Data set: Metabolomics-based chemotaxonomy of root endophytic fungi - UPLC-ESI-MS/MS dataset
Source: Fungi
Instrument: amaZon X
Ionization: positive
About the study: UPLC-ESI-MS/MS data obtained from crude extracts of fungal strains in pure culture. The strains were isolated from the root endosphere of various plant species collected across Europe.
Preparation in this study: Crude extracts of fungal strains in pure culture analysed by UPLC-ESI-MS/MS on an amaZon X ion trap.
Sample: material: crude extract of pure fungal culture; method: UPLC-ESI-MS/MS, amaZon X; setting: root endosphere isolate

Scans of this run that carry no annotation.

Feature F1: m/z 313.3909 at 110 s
{"mzs": [135.1114, 189.0842, 227.1603, 228.0631, 257.1719, 267.1680, 277.1190, 295.1627, 296.2921, 297.0757], "intensities": [1683, 1796, 2881, 3525, 3616, 6094, 1685, 3113, 3411, 10000]}

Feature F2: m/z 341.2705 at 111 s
{"mzs": [126.9285, 182.0506, 185.0831, 247.1661, 282.2271, 302.8037, 322.1814, 323.2030, 324.9848, 334.3968], "intensities": [5586, 5586, 2939, 4556, 10000, 5254, 9170, 6304, 3379, 3467]}

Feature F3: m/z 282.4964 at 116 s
{"mzs": [109.1001, 111.0478, 133.0658, 135.0797, 149.1156, 151.1604, 163.1082, 177.1131, 247.1819, 265.1786], "intensities": [938, 1122, 1378, 1159, 1107, 1613, 1534, 1332, 9873, 10000]}

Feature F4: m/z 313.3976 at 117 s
{"mzs": [109.0816, 171.1238, 187.2215, 225.1898, 227.1900, 257.1442, 267.1803, 295.1134, 296.2870, 297.0817], "intensities": [2556, 1558, 2783, 1875, 2964, 1704, 6519, 2152, 2308, 10000]}

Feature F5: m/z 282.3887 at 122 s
{"mzs": [109.1478, 111.1395, 121.0669, 135.1669, 149.0546, 177.1627, 191.1011, 247.1898, 248.1752, 265.1821], "intensities": [1801, 2194, 1251, 1261, 1143, 1617, 1320, 10000, 2072, 7197]}

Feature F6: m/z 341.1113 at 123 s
{"mzs": [137.1256, 181.0622, 251.1465, 265.0801, 281.1154, 282.2233, 285.3207, 307.0889, 312.1255, 321.1466], "intensities": [5430, 5986, 4890, 10000, 5146, 5073, 5439, 6948, 9688, 5986]}

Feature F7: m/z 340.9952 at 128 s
{"mzs": [111.1102, 121.1449, 151.1291, 181.0534, 265.1689, 273.9926, 282.1974, 304.3768, 324.1873, 329.9615], "intensities": [5039, 4900, 4131, 8848, 10000, 4324, 6157, 6216, 4646, 6611]}

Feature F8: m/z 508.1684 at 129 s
{"mzs": [330.9834, 332.0237, 348.9739, 350.1273, 418.0356, 463.0336, 472.0851, 487.1562, 490.0739, 491.0955], "intensities": [5078, 3882, 9297, 2715, 2625, 2067, 3982, 2271, 10000, 3547]}

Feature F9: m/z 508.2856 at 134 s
{"mzs": [330.9092, 337.1308, 349.0149, 350.0185, 356.9601, 427.4594, 486.7601, 490.1158, 491.1268, 498.7718], "intensities": [4343, 3223, 3284, 4556, 2532, 3118, 2566, 10000, 3872, 2703]}

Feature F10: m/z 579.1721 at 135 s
{"mzs": [240.1469, 421.1975, 493.0870, 515.1487, 518.8402, 532.9310, 542.0540, 542.8784, 543.2289, 569.9237], "intensities": [5186, 6182, 4812, 4600, 5112, 10000, 4868, 7598, 6592, 4644]}

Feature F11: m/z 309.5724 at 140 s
{"mzs": [167.0283, 217.0329, 245.0599, 246.1863, 261.9943, 263.1069, 273.0251, 290.8710, 291.0465, 292.0247], "intensities": [6396, 3125, 4229, 2358, 5552, 3186, 10000, 3362, 5464, 2463]}

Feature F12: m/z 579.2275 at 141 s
{"mzs": [307.0534, 358.0226, 380.4294, 480.9687, 490.0221, 503.9488, 531.7405, 534.0667, 542.2422, 558.7903], "intensities": [8784, 7583, 6704, 7114, 6807, 10000, 7759, 9023, 7207, 6777]}

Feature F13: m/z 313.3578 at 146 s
{"mzs": [123.0887, 137.0604, 187.0506, 228.1204, 257.1026, 267.1755, 295.1331, 296.0037, 296.2313, 297.1349], "intensities": [6235, 4517, 3574, 3359, 6177, 10000, 5181, 3594, 3884, 3687]}

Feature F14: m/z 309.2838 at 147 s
{"mzs": [151.0195, 166.9506, 235.1457, 235.7425, 245.0441, 246.0209, 263.0433, 272.9721, 291.0258, 292.0505], "intensities": [3560, 6426, 3857, 2883, 10000, 2598, 3220, 7959, 9209, 4495]}

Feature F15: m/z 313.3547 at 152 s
{"mzs": [109.0925, 159.0102, 172.1326, 217.0094, 225.1084, 227.1286, 257.2310, 267.0905, 295.1357, 296.2659], "intensities": [7485, 4583, 4116, 3374, 4119, 9863, 4854, 10000, 4722, 8589]}

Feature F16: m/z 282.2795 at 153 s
{"mzs": [109.1332, 125.1040, 135.1732, 149.0890, 177.1013, 247.1735, 248.2038, 263.0905, 265.2122, 266.2280], "intensities": [1709, 1490, 2556, 1422, 1742, 10000, 2510, 2091, 9761, 1650]}

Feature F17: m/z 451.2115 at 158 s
{"mzs": [133.0397, 168.9583, 175.0356, 177.0377, 212.9105, 257.0065, 345.0501, 407.2305, 431.9445, 433.1590], "intensities": [7451, 6826, 3730, 6191, 3918, 3582, 10000, 3933, 4363, 5518]}

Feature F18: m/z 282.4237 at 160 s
{"mzs": [107.1325, 109.0881, 135.1526, 149.0744, 150.9886, 247.2146, 248.2356, 263.0507, 265.2012, 266.1594], "intensities": [1172, 1794, 2338, 1726, 1109, 8281, 2306, 1225, 10000, 1716]}

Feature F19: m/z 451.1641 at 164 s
{"mzs": [168.9866, 257.0889, 301.0123, 336.9282, 345.0142, 372.8981, 389.0149, 389.9563, 407.2006, 435.1882], "intensities": [7246, 9185, 5034, 3555, 4858, 5073, 10000, 4309, 6392, 6597]}

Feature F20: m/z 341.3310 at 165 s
{"mzs": [151.1470, 220.1189, 243.0855, 280.8082, 285.1832, 295.9595, 307.0539, 322.2413, 323.1427, 337.3038], "intensities": [4253, 5801, 5098, 6206, 5454, 6055, 8159, 10000, 6997, 4229]}

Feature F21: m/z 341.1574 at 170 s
{"mzs": [247.2630, 248.3061, 265.2208, 311.2064, 311.8422, 321.0700, 321.8030, 322.3636, 325.8654, 327.9014], "intensities": [8066, 10000, 6455, 7363, 5762, 5688, 5742, 6177, 6421, 7720]}

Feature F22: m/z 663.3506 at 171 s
{"mzs": [335.1668, 495.2813, 496.2315, 551.2916, 552.2399, 607.2835, 607.5544, 608.3772, 628.1995, 644.8217], "intensities": [1661, 1855, 2778, 10000, 3625, 7725, 2047, 2041, 1519, 1499]}

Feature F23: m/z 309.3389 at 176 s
{"mzs": [166.9424, 176.9574, 206.9884, 245.0425, 246.0015, 262.9788, 273.0211, 273.9462, 291.0228, 291.9366], "intensities": [4146, 928, 1356, 9707, 1901, 1696, 10000, 2240, 6860, 1076]}

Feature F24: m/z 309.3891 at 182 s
{"mzs": [166.9725, 179.0138, 235.0178, 245.0228, 245.9817, 263.0574, 273.0375, 273.9963, 291.0765, 292.0143], "intensities": [3970, 619, 1376, 4700, 1169, 1417, 10000, 1006, 4724, 815]}

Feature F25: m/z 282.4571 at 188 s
{"mzs": [149.1536, 163.1078, 177.1174, 191.1139, 247.1822, 248.2784, 263.0657, 264.2350, 265.2245, 266.2034], "intensities": [1373, 820, 1333, 931, 10000, 923, 1583, 2021, 5557, 1388]}

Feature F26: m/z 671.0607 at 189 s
{"mzs": [515.8810, 555.8271, 556.9705, 590.0164, 616.9888, 619.0157, 651.2766, 651.9229, 652.9918, 654.9876], "intensities": [4207, 6606, 5708, 4387, 5386, 6895, 5630, 6748, 10000, 8608]}

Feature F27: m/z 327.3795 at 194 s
{"mzs": [133.0625, 134.0398, 177.0131, 195.0548, 221.0701, 239.0609, 240.0371, 283.2090, 308.0864, 309.1562], "intensities": [10000, 585, 4092, 353, 1439, 1109, 343, 1289, 288, 370]}

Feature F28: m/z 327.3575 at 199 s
{"mzs": [133.0568, 177.0763, 239.2198, 282.9843, 290.0219, 291.0704, 297.0843, 309.0983, 310.1211, 319.2093], "intensities": [10000, 2800, 1899, 1368, 1536, 1371, 1526, 1455, 1158, 1074]}

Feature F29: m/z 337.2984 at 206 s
{"mzs": [167.0258, 223.0448, 231.0032, 259.0286, 287.0152, 288.0100, 301.0142, 304.9955, 306.0470, 319.0245], "intensities": [1992, 2173, 704, 1324, 8506, 1375, 847, 10000, 1328, 2878]}

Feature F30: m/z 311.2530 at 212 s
{"mzs": [166.9994, 167.9562, 207.0208, 229.0665, 247.0853, 257.0688, 275.0066, 276.0396, 293.0190, 294.0484], "intensities": [771, 121, 147, 285, 256, 252, 10000, 2017, 8486, 1113]}

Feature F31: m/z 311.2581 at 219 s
{"mzs": [167.0354, 207.0470, 245.0885, 257.0630, 263.0374, 273.0618, 275.0509, 276.0339, 293.0275, 294.0188], "intensities": [904, 114, 136, 264, 119, 164, 10000, 1750, 5566, 829]}

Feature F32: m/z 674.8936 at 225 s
{"mzs": [363.0688, 364.0376, 365.0942, 603.0222, 603.9331, 637.9927, 639.0081, 655.9865, 656.9774, 658.0387], "intensities": [10000, 1694, 391, 1427, 335, 741, 1196, 1067, 362, 275]}

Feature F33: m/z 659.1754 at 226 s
{"mzs": [330.9711, 349.0718, 535.0093, 570.9507, 571.9563, 604.9855, 623.0259, 639.9788, 641.0305, 643.0333], "intensities": [3115, 4409, 3914, 10000, 2502, 3242, 3491, 4546, 4490, 2986]}

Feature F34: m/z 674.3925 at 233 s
{"mzs": [363.0624, 602.9595, 603.9290, 620.0046, 636.9741, 637.9996, 639.0139, 655.0208, 656.0308, 656.9820], "intensities": [10000, 6685, 2532, 2476, 3105, 6265, 8755, 5972, 7744, 4619]}

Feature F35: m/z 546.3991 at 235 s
{"mzs": [220.1448, 264.0566, 265.0696, 308.1596, 352.1949, 396.2551, 397.1427, 484.2549, 527.9881, 529.1104], "intensities": [2571, 3542, 1742, 10000, 8560, 4146, 1577, 5396, 1919, 1746]}

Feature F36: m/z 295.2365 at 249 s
{"mzs": [150.9944, 167.0129, 206.9821, 229.0011, 231.0781, 259.0593, 260.0607, 275.0051, 277.0546, 278.0927], "intensities": [692, 697, 569, 728, 2178, 8843, 552, 1146, 10000, 708]}

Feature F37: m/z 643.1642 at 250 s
{"mzs": [333.0522, 541.0488, 555.0684, 588.9268, 605.9616, 607.0398, 624.0266, 625.0295, 625.9866, 627.1115], "intensities": [4644, 2366, 6646, 2469, 5176, 4751, 6982, 10000, 2798, 4666]}

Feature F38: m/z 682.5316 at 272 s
{"mzs": [239.1454, 327.1762, 427.2303, 471.2364, 559.2283, 577.3400, 621.2999, 665.2936, 665.5703, 666.2025], "intensities": [242, 200, 162, 168, 151, 320, 214, 10000, 1013, 2527]}

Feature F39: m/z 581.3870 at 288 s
{"mzs": [260.9979, 289.0248, 415.1027, 431.1062, 527.0204, 545.0283, 546.0807, 563.0529, 564.0237, 565.1354], "intensities": [1240, 730, 547, 1289, 385, 1292, 1000, 10000, 3042, 417]}

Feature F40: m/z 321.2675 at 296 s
{"mzs": [151.0353, 206.9900, 235.0482, 242.9844, 256.9644, 271.0447, 272.0238, 289.0016, 290.0125, 303.0306], "intensities": [1694, 1603, 531, 983, 605, 7036, 1147, 10000, 1417, 2522]}

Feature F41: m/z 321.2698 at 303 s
{"mzs": [151.0345, 207.0481, 243.0144, 243.9948, 270.9884, 272.0126, 275.0441, 288.9838, 290.0277, 303.0118], "intensities": [1170, 1575, 1042, 452, 7842, 981, 523, 10000, 1033, 2859]}

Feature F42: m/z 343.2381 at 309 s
{"mzs": [172.9937, 229.0846, 292.9339, 296.0771, 306.1713, 322.9793, 325.0390, 325.2231, 326.0645, 333.1467], "intensities": [2727, 2223, 2712, 2974, 3257, 2361, 10000, 3677, 3906, 2837]}

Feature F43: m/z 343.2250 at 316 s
{"mzs": [173.0735, 177.0200, 277.0613, 278.1136, 305.0848, 307.2034, 323.1663, 324.1731, 324.7950, 325.1685], "intensities": [2722, 2153, 2097, 2844, 2135, 2191, 2886, 2360, 3276, 10000]}

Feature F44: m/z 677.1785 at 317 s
{"mzs": [343.0206, 343.9934, 355.1969, 357.0394, 358.0748, 564.9397, 656.9561, 658.1244, 659.0463, 660.1671], "intensities": [1881, 290, 178, 10000, 1509, 154, 154, 159, 254, 204]}

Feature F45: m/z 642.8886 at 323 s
{"mzs": [317.0505, 347.0886, 348.0442, 531.9996, 571.0413, 572.0413, 606.1193, 607.0159, 623.9749, 625.0156], "intensities": [3821, 8931, 2834, 2856, 10000, 3105, 2664, 8662, 6250, 3359]}

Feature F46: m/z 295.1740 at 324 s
{"mzs": [151.0250, 206.9837, 215.1892, 229.0563, 231.0814, 259.0441, 260.0699, 274.9970, 277.0345, 278.0620], "intensities": [991, 171, 134, 195, 176, 10000, 1492, 141, 6323, 507]}

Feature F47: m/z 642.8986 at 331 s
{"mzs": [321.1235, 322.0800, 532.0460, 571.0045, 572.0128, 606.0269, 606.9833, 623.0777, 624.0688, 625.0851], "intensities": [3020, 4102, 3188, 8564, 2861, 3574, 7544, 2478, 10000, 6201]}

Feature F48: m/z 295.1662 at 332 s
{"mzs": [151.0168, 207.0243, 229.0048, 231.0901, 249.1039, 259.0422, 260.0435, 275.0936, 277.0415, 278.0157], "intensities": [812, 153, 214, 1133, 299, 10000, 664, 389, 5469, 294]}

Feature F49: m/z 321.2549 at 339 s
{"mzs": [151.0343, 207.0251, 208.0292, 227.0123, 243.0146, 271.0311, 272.0366, 285.0555, 289.0015, 290.0126], "intensities": [3262, 8247, 877, 933, 1111, 3540, 1259, 1177, 10000, 1937]}

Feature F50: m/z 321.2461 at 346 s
{"mzs": [151.0112, 207.0302, 243.0114, 257.0583, 270.9846, 272.0073, 275.0083, 289.0004, 289.9997, 303.0523], "intensities": [2563, 6558, 1174, 726, 3049, 942, 1130, 10000, 1255, 1227]}

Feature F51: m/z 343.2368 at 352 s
{"mzs": [172.9719, 192.9764, 194.0726, 268.2044, 269.1187, 297.1528, 307.3063, 313.0826, 324.0925, 325.0834], "intensities": [4407, 3455, 3066, 2598, 3916, 2903, 2480, 3804, 4602, 10000]}

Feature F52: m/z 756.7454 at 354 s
{"mzs": [343.0783, 389.0151, 393.0966, 435.1789, 436.1264, 719.9954, 721.0212, 737.1373, 738.1367, 739.0622], "intensities": [1882, 7808, 1436, 10000, 3228, 1582, 1455, 3335, 3176, 2502]}

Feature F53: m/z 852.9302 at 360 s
{"mzs": [366.3652, 380.3580, 381.2703, 398.3120, 399.3001, 560.3340, 561.3405, 706.4145, 707.3531, 708.3645], "intensities": [121, 214, 141, 2024, 712, 351, 277, 10000, 5142, 1110]}

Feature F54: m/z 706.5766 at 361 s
{"mzs": [343.0106, 343.9839, 345.0659, 380.3192, 383.1497, 384.1400, 398.3168, 399.3147, 560.3239, 561.3173], "intensities": [1870, 788, 1322, 1024, 1110, 1053, 5518, 1814, 10000, 4963]}

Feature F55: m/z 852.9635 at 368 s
{"mzs": [398.3532, 399.3121, 531.2542, 560.3080, 706.4152, 707.3925, 708.3790, 783.3810, 810.4561, 833.3781], "intensities": [2534, 539, 403, 339, 10000, 4558, 984, 511, 514, 630]}

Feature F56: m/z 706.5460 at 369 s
{"mzs": [343.0476, 344.0438, 345.0562, 365.9979, 371.0877, 385.1656, 387.1130, 398.3108, 560.3167, 561.3521], "intensities": [10000, 1462, 981, 823, 1080, 2152, 897, 2462, 5981, 2472]}

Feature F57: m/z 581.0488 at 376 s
{"mzs": [415.1046, 515.1057, 516.0540, 527.0780, 528.0931, 545.0490, 561.0155, 562.1543, 563.0361, 564.0653], "intensities": [2010, 5293, 2051, 5254, 1929, 3982, 2391, 1772, 10000, 2330]}

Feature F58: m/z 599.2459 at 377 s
{"mzs": [527.0235, 545.0704, 546.0891, 563.0499, 564.0065, 564.9984, 579.0632, 580.0696, 581.0353, 582.0339], "intensities": [219, 862, 370, 10000, 3098, 276, 202, 249, 3840, 818]}

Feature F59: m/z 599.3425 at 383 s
{"mzs": [291.0590, 369.1255, 545.1121, 546.0270, 563.0292, 564.0110, 565.0294, 581.0558, 582.0510, 583.0380], "intensities": [257, 320, 383, 246, 2018, 725, 309, 10000, 3179, 795]}

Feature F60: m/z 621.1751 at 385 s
{"mzs": [373.0304, 391.0735, 556.9791, 575.0391, 576.0871, 585.0438, 602.0610, 603.0200, 604.0849, 605.0530], "intensities": [3743, 2744, 1654, 9546, 3386, 1531, 2507, 10000, 2791, 1649]}

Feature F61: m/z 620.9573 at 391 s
{"mzs": [312.9846, 330.9812, 455.0831, 456.0650, 575.0345, 576.1009, 601.0271, 602.0457, 603.0186, 604.0322], "intensities": [2976, 2769, 3611, 1498, 4189, 1593, 2203, 1852, 10000, 2896]}

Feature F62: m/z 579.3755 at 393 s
{"mzs": [499.0527, 515.0817, 516.0978, 517.1119, 527.0477, 543.0348, 545.0603, 561.0630, 562.0596, 563.0588], "intensities": [2151, 3333, 1506, 1641, 4111, 5059, 3911, 9331, 2563, 10000]}

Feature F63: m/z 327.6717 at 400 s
{"mzs": [239.1032, 241.0995, 249.1117, 263.1417, 267.1180, 281.1377, 291.1461, 309.1373, 310.1179, 311.1866], "intensities": [1071, 1423, 1035, 2372, 1492, 3247, 2285, 10000, 1515, 1528]}

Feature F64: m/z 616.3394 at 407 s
{"mzs": [223.0417, 331.1242, 347.0518, 527.1111, 545.0962, 563.0475, 564.0536, 581.0439, 582.0162, 597.0482], "intensities": [1036, 1711, 1041, 945, 671, 5996, 2109, 10000, 2583, 1401]}

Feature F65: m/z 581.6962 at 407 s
{"mzs": [341.0460, 357.0696, 527.0774, 528.0693, 529.0820, 545.1097, 546.0562, 547.0796, 563.0790, 565.1030], "intensities": [1108, 1421, 3425, 1183, 2177, 3970, 1377, 10000, 4485, 5088]}

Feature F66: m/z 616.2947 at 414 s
{"mzs": [563.0542, 564.0790, 579.0503, 580.0808, 581.0475, 582.0925, 597.0462, 597.5670, 597.9846, 599.0403], "intensities": [1637, 775, 1984, 774, 3025, 656, 10000, 594, 3564, 841]}

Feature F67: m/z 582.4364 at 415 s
{"mzs": [441.0913, 511.1122, 529.0836, 530.0977, 545.0761, 547.0736, 548.0828, 563.0866, 565.0753, 566.0537], "intensities": [1346, 876, 3328, 1433, 1520, 10000, 1959, 2086, 9570, 1564]}

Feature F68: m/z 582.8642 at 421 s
{"mzs": [527.1071, 529.0995, 545.0388, 546.1085, 547.0886, 548.0656, 563.0579, 564.0795, 565.0703, 566.0344], "intensities": [781, 2888, 1503, 861, 5957, 1743, 4927, 1566, 10000, 2468]}

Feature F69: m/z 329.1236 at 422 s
{"mzs": [225.1467, 255.0777, 265.2168, 269.1443, 275.1537, 283.1547, 293.1265, 309.1421, 311.1371, 312.1004], "intensities": [1119, 784, 1682, 921, 642, 1075, 2091, 972, 10000, 1970]}

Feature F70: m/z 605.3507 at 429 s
{"mzs": [439.0822, 455.0492, 541.0435, 542.0765, 559.0454, 569.0709, 586.1185, 587.0565, 588.0180, 589.0504], "intensities": [1973, 2151, 10000, 3484, 6147, 2495, 1749, 9253, 1627, 2137]}

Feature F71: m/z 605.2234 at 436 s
{"mzs": [383.0262, 391.0823, 439.0967, 541.0717, 542.0712, 559.0682, 569.0341, 587.0443, 588.0645, 589.0529], "intensities": [2272, 2109, 2133, 10000, 1804, 6738, 2123, 7925, 2185, 2666]}

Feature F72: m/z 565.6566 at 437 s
{"mzs": [379.0250, 399.0450, 441.1001, 507.0041, 529.0546, 530.0427, 531.0794, 547.0831, 548.1046, 549.0710], "intensities": [242, 493, 494, 166, 1841, 590, 501, 2722, 1123, 10000]}

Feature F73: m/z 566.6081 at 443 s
{"mzs": [503.0896, 513.1105, 514.1096, 529.0983, 531.0791, 532.0803, 547.1207, 548.1165, 549.0815, 550.0701], "intensities": [260, 1039, 285, 656, 7314, 2681, 1720, 428, 10000, 3059]}

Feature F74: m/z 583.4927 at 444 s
{"mzs": [425.1053, 426.1109, 529.0964, 530.1014, 547.0840, 548.0725, 549.0985, 565.0613, 566.0494, 567.0941], "intensities": [1627, 529, 8105, 2991, 9170, 3364, 3352, 10000, 2112, 2803]}

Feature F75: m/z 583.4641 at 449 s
{"mzs": [425.0466, 529.0565, 530.0709, 547.0630, 548.0840, 549.0859, 564.1118, 565.0370, 566.0425, 567.0701], "intensities": [445, 5220, 1981, 10000, 4033, 2129, 436, 6255, 1147, 1313]}

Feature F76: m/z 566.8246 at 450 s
{"mzs": [511.0732, 513.0861, 529.0464, 530.0842, 531.0715, 532.0852, 547.0801, 548.0846, 549.0790, 550.0638], "intensities": [434, 424, 2708, 1013, 2947, 1049, 8618, 2281, 10000, 2756]}

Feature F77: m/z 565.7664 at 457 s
{"mzs": [423.1062, 485.1513, 493.0707, 511.0429, 529.1010, 530.0599, 531.0877, 547.0846, 548.0542, 549.0713], "intensities": [228, 404, 227, 553, 5874, 1804, 2377, 10000, 2959, 2886]}

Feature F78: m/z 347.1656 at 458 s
{"mzs": [231.1580, 257.1284, 269.1683, 283.1482, 293.1272, 309.1254, 311.1648, 327.1329, 329.1506, 330.1728], "intensities": [1054, 6304, 2197, 1125, 1136, 1677, 5352, 4314, 10000, 1854]}

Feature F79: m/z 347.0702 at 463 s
{"mzs": [225.1297, 257.1233, 265.1675, 269.1674, 283.2068, 293.1344, 311.1471, 312.1511, 327.1258, 329.1420], "intensities": [990, 4890, 1719, 1093, 2280, 2244, 8325, 1379, 3005, 10000]}

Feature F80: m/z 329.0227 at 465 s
{"mzs": [223.1328, 225.1091, 257.1492, 265.1461, 269.1393, 283.1654, 293.1468, 309.1630, 311.1476, 312.1694], "intensities": [748, 1726, 925, 1509, 727, 1517, 1770, 1177, 10000, 1267]}

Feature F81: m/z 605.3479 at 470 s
{"mzs": [463.1029, 481.0547, 541.0619, 542.0520, 551.0679, 559.0684, 560.0279, 569.0983, 587.0427, 588.0145], "intensities": [1255, 1891, 4160, 2532, 1709, 6470, 1444, 2163, 10000, 2098]}

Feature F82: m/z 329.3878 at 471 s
{"mzs": [159.0900, 225.1746, 243.0745, 265.1326, 266.0860, 283.1103, 293.0927, 294.1791, 311.1404, 312.1409], "intensities": [709, 2146, 829, 1566, 562, 995, 994, 1055, 10000, 3169]}

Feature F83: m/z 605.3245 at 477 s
{"mzs": [481.0024, 541.0818, 543.0986, 559.0472, 560.0564, 569.0272, 570.0698, 587.0471, 588.1003, 589.0331], "intensities": [1326, 5571, 1351, 6836, 1592, 1896, 1366, 10000, 4351, 1632]}

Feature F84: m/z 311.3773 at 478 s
{"mzs": [209.0779, 225.1255, 237.0650, 251.1062, 255.0322, 265.1399, 275.2176, 292.1127, 293.1201, 294.1520], "intensities": [2339, 2012, 4136, 2209, 2988, 5176, 2217, 1595, 10000, 1897]}

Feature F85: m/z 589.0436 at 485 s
{"mzs": [439.0626, 449.0274, 465.0265, 466.0512, 552.9833, 561.9906, 569.0450, 570.0717, 571.0948, 572.1127], "intensities": [3145, 789, 2644, 1326, 756, 1203, 10000, 6030, 7002, 2700]}

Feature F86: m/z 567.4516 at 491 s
{"mzs": [513.0823, 514.0729, 531.0980, 532.0720, 533.1107, 549.1074, 550.0739, 551.1483], "intensities": [466, 156, 4370, 1532, 428, 10000, 3379, 518]}

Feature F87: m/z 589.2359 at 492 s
{"mzs": [313.9595, 423.0464, 439.1426, 449.0552, 464.9620, 502.3353, 529.2284, 561.1089, 571.0309, 571.9883], "intensities": [3367, 2864, 8511, 2930, 8564, 4353, 3284, 4553, 10000, 7852]}

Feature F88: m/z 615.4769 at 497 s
{"mzs": [288.0656, 306.0748, 310.1355, 397.2124, 466.2411, 571.2485, 572.2428, 597.1968, 598.1844, 599.1770], "intensities": [1344, 866, 841, 409, 565, 2269, 579, 10000, 2688, 696]}

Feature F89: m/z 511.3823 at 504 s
{"mzs": [163.0921, 164.0425, 181.0732, 227.0745, 313.2482, 450.2491, 451.5190, 467.2063, 493.2118, 494.1980], "intensities": [10000, 580, 814, 793, 1403, 1350, 612, 546, 845, 469]}

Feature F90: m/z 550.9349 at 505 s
{"mzs": [425.0786, 426.0882, 489.1296, 503.0781, 504.0320, 513.1106, 531.0745, 532.0675, 533.1454, 534.1309], "intensities": [3010, 869, 388, 651, 522, 514, 10000, 3674, 2418, 565]}

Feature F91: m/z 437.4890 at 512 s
{"mzs": [267.0988, 278.9919, 303.0663, 304.1356, 357.2227, 358.2446, 377.1626, 413.7409, 419.0585, 421.1459], "intensities": [262, 502, 4934, 367, 10000, 1821, 399, 406, 652, 497]}

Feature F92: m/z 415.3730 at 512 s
{"mzs": [119.0920, 120.0574, 127.0355, 133.1059, 247.0399, 257.0491, 275.0477, 277.0355, 295.0337, 397.1924], "intensities": [10000, 1512, 1378, 2097, 681, 731, 1544, 866, 2820, 1302]}

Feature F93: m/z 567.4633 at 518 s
{"mzs": [293.0067, 485.1360, 513.0728, 514.0889, 531.0798, 532.0876, 533.0728, 549.0602, 550.0443, 551.0989], "intensities": [153, 138, 637, 161, 9614, 3223, 639, 10000, 3311, 673]}

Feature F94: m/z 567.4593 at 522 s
{"mzs": [257.0673, 485.1179, 513.1196, 514.1046, 531.0881, 532.0651, 533.1019, 549.0729, 550.0576, 551.0705], "intensities": [190, 147, 707, 215, 7178, 3320, 638, 10000, 2441, 457]}

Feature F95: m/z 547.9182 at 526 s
{"mzs": [201.0155, 300.9847, 345.2217, 363.1753, 407.1309, 423.0485, 513.2358, 528.9982, 531.1602, 532.2128], "intensities": [2793, 1543, 1072, 1283, 2413, 974, 1464, 1405, 10000, 1260]}

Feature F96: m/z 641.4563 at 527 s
{"mzs": [288.0681, 306.0537, 332.2113, 336.1688, 423.2298, 492.2422, 597.2491, 598.2675, 623.2584, 624.2413], "intensities": [1768, 1169, 1421, 609, 440, 706, 3394, 861, 10000, 4114]}

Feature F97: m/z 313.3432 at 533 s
{"mzs": [197.1139, 211.1105, 215.1781, 239.1728, 243.0744, 253.1696, 257.0653, 267.1602, 277.1762, 295.1540], "intensities": [4792, 4854, 3481, 3337, 4485, 4402, 5376, 10000, 3250, 8203]}

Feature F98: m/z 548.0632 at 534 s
{"mzs": [257.0582, 272.9981, 275.1389, 277.0272, 445.3151, 501.2163, 513.0480, 529.0377, 531.1110, 532.0358], "intensities": [1422, 1174, 524, 580, 1530, 757, 1781, 1947, 10000, 1047]}

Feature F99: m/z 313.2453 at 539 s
{"mzs": [197.1030, 211.1184, 225.1468, 227.1476, 253.1515, 257.1038, 265.1416, 267.1521, 293.1221, 295.1558], "intensities": [4470, 5669, 3960, 5840, 4106, 4290, 4272, 10000, 5747, 8931]}

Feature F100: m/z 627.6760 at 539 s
{"mzs": [272.0613, 290.0126, 338.1936, 522.2869, 523.2598, 582.2255, 583.3158, 609.2410, 610.2234, 611.1909], "intensities": [792, 1202, 2119, 1371, 797, 2163, 1328, 1057, 10000, 3567]}

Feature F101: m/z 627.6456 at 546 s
{"mzs": [290.1064, 310.2414, 338.2012, 356.2698, 522.2747, 582.2872, 583.2654, 609.3210, 610.2429, 611.2147], "intensities": [895, 667, 2820, 662, 1289, 2412, 1301, 1255, 10000, 2849]}

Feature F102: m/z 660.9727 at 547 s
{"mzs": [313.2025, 349.1233, 614.2346, 615.2495, 625.2070, 633.2729, 641.2812, 642.1430, 643.2338, 644.2020], "intensities": [2013, 728, 713, 1011, 1396, 824, 3179, 3015, 10000, 4351]}

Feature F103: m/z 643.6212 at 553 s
{"mzs": [288.0395, 289.0640, 306.0602, 425.2769, 482.2821, 599.2606, 600.2250, 625.2314, 626.2325, 627.3159], "intensities": [1164, 510, 829, 641, 525, 3186, 768, 10000, 2952, 664]}

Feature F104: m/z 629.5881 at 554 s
{"mzs": [273.9851, 275.0254, 276.0206, 292.0324, 338.1613, 425.2385, 496.3642, 611.2345, 612.2275, 613.2761], "intensities": [2223, 3386, 1265, 3359, 2437, 1970, 1952, 7236, 10000, 2739]}

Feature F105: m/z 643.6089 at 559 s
{"mzs": [288.0707, 306.0177, 313.1871, 314.1834, 482.2477, 599.2555, 600.2921, 625.2604, 626.2280, 627.1938], "intensities": [1396, 693, 1631, 605, 574, 2515, 694, 10000, 2776, 487]}

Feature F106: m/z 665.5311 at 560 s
{"mzs": [196.9571, 360.1472, 504.2036, 505.2286, 516.2498, 534.2296, 535.2180, 560.1674, 621.2325, 647.2396], "intensities": [842, 1115, 913, 676, 2839, 10000, 3574, 1151, 1580, 1061]}

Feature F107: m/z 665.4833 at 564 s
{"mzs": [328.1165, 360.1483, 443.1961, 516.2245, 517.2603, 534.2371, 535.2314, 560.2229, 621.2671, 647.2418], "intensities": [1121, 1389, 1212, 3015, 807, 10000, 3254, 1167, 1752, 888]}

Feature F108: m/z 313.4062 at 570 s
{"mzs": [171.1284, 211.1340, 225.1736, 227.1801, 228.1526, 253.1591, 257.0869, 267.1639, 268.1514, 295.1414], "intensities": [1825, 2208, 1719, 5942, 3247, 2615, 1693, 10000, 1876, 5942]}

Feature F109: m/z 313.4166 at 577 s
{"mzs": [211.1277, 227.1431, 228.1733, 229.1650, 253.1577, 257.1588, 267.1818, 268.1800, 277.1275, 295.1408], "intensities": [2213, 5513, 3140, 1755, 3040, 1450, 10000, 2092, 2158, 5835]}

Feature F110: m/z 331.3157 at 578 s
{"mzs": [211.1051, 225.1626, 227.1510, 267.1493, 268.1663, 277.1554, 295.1403, 296.1383, 313.1787, 314.1557], "intensities": [458, 354, 1110, 1957, 392, 480, 1971, 347, 10000, 2365]}

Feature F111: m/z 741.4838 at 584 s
{"mzs": [411.1904, 429.1443, 493.0581, 494.0410, 659.1050, 660.0430, 676.0764, 677.0540, 677.9865, 699.1955], "intensities": [335, 552, 926, 290, 3184, 1849, 278, 10000, 3171, 300]}

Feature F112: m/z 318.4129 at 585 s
{"mzs": [144.0529, 201.1780, 239.1152, 245.0531, 256.0846, 270.2719, 273.0529, 298.3134, 300.2096, 301.1150], "intensities": [3865, 5933, 2839, 5127, 4692, 10000, 4319, 5337, 2422, 3284]}

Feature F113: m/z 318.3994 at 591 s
{"mzs": [213.0160, 245.0184, 246.0230, 256.1467, 268.1234, 270.2215, 280.1083, 297.1533, 298.1982, 300.1995], "intensities": [2382, 3086, 2771, 2485, 3142, 7788, 2700, 7256, 10000, 3340]}

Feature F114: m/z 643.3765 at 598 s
{"mzs": [288.0325, 306.0347, 311.0904, 313.1501, 318.2780, 482.2496, 599.2799, 600.2186, 625.2436, 626.2166], "intensities": [1442, 876, 630, 597, 528, 883, 2156, 807, 10000, 3035]}

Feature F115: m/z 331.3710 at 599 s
{"mzs": [211.0881, 227.1458, 228.1786, 267.1846, 268.1766, 277.1677, 295.1638, 311.1619, 313.1712, 314.2006], "intensities": [359, 1157, 522, 1517, 360, 540, 1368, 520, 10000, 1782]}

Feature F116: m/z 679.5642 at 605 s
{"mzs": [334.2433, 349.0163, 350.1357, 530.2428, 548.2963, 549.2365, 574.2076, 642.2808, 661.2366, 662.2896], "intensities": [1620, 3176, 2272, 1454, 10000, 3599, 1281, 1265, 2578, 1667]}

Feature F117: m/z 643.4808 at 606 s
{"mzs": [288.0508, 306.0107, 313.1825, 598.2705, 599.2369, 607.3148, 624.2851, 625.2411, 626.2857, 627.2200], "intensities": [1310, 1041, 509, 585, 3213, 556, 563, 10000, 3748, 776]}

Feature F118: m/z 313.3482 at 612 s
{"mzs": [171.1320, 211.1156, 225.1413, 227.1564, 228.1326, 253.1494, 257.1519, 267.1810, 268.1785, 295.1518], "intensities": [1377, 1544, 1906, 5176, 2969, 2001, 1451, 10000, 1770, 5947]}
